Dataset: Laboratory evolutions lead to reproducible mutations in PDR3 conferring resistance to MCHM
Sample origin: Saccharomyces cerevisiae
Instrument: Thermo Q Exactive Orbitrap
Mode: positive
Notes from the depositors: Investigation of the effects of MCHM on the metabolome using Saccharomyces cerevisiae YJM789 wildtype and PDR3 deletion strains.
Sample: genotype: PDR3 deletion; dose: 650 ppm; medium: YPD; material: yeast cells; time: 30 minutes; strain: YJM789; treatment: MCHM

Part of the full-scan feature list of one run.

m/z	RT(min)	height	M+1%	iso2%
228.991	1.87	2.9e5	-	-
494.222	1.87	2.6e5	-	-
251.186	1.87	1.9e5	-	-
90.092	1.87	1.9e5	-	-
118.050	1.87	1.8e5	-	-
303.166	1.88	1.5e6	-	-
317.182	1.88	1.4e6	-	-
555.314	1.88	1.2e6	-	-
296.124	1.88	1.0e6	-	-
375.187	1.88	8.5e5	-	-
336.311	1.88	7.4e5	-	-
89.507	1.88	6.2e5	-	-
390.187	1.88	5.7e5	-	-
274.103	1.88	5.6e5	-	-
442.229	1.88	5.2e5	-	-
364.342	1.88	3.1e5	-	-
380.112	1.88	3.0e5	-	-
60.082	1.88	1.8e5	-	-
255.109	1.90	2.6e6	-	-
600.335	1.90	1.9e6	-	-
337.149	1.90	1.1e6	-	-
432.209	1.90	9.1e5	-	-
373.191	1.90	8.1e5	-	-
240.096	1.90	8.1e5	-	-
202.130	1.90	6.8e5	-	-
395.156	1.90	4.2e5	-	-
445.229	1.90	3.4e5	-	-
286.140	1.90	3.2e5	-	-
169.059	1.91	1.6e6	-	-
262.140	1.91	1.5e6	-	-
188.035	1.91	1.1e6	-	-
75.056	1.91	9.6e5	-	-
446.224	1.91	7.4e5	-	-
183.113	1.91	7.2e5	-	-
131.047	1.91	6.8e5	-	-
493.238	1.91	4.6e5	-	-
249.098	1.91	3.4e5	-	-
140.068	1.91	3.2e5	-	-
59.037	1.91	2.9e5	-	-
371.240	1.91	2.3e5	-	-
